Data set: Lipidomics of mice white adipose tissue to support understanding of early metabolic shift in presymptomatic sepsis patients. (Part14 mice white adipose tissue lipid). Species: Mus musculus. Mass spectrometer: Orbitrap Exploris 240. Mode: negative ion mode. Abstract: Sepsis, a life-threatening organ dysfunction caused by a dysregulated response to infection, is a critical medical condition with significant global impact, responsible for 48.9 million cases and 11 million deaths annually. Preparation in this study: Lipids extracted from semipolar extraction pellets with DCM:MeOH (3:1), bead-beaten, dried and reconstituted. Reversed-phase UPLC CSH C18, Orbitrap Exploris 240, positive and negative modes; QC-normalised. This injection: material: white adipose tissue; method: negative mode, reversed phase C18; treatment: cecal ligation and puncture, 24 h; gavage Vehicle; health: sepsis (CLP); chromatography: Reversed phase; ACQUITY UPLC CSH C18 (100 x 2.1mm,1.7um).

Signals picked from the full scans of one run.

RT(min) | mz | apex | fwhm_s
1.58 | 673.987 | 3.9e5 | 4
1.58 | 684.016 | 2.2e5 | 3
1.58 | 609.034 | 1.6e5 | 5
1.60 | 554.346 | 3.0e5 | 5
1.60 | 502.137 | 1.8e5 | 30
1.61 | 566.241 | 1.5e5 | 4
1.66 | 219.175 | 3.3e5 | 5
1.67 | 232.764 | 1.8e5 | 21
1.68 | 567.088 | 2.1e5 | 4
1.68 | 466.294 | 1.9e5 | 4
1.68 | 691.953 | 1.9e5 | 3
1.68 | 701.982 | 1.8e5 | 4
1.69 | 683.057 | 3.3e5 | 3
1.69 | 572.153 | 1.9e5 | 3
1.70 | 205.840 | 4.0e5 | 29
1.70 | 462.299 | 2.2e5 | 5
1.72 | 219.845 | 8.4e5 | 31
1.72 | 417.188 | 5.5e5 | 4
1.72 | 221.842 | 5.3e5 | 32
1.72 | 215.868 | 4.2e5 | 32
1.72 | 217.866 | 3.0e5 | 31
1.72 | 426.084 | 2.2e5 | 5
1.72 | 255.822 | 1.6e5 | 30
1.74 | 229.874 | 2.3e5 | 32
1.74 | 533.040 | 2.3e5 | 4
1.74 | 239.949 | 2.0e5 | 31
1.74 | 229.920 | 1.9e5 | 30
1.75 | 257.819 | 1.6e5 | 31
1.76 | 636.031 | 2.1e5 | 9
1.78 | 596.010 | 4.2e5 | 9
1.78 | 606.038 | 2.5e5 | 9
1.79 | 207.837 | 4.2e5 | 32
1.79 | 261.892 | 1.7e5 | 31
1.79 | 572.153 | 1.6e5 | 4
1.80 | 445.079 | 5.2e5 | 4
1.80 | 341.049 | 3.0e5 | 32
1.80 | 440.027 | 2.2e5 | 4
1.80 | 451.283 | 1.7e5 | 7
1.81 | 481.969 | 1.1e6 | 4
1.81 | 541.981 | 3.5e5 | 4
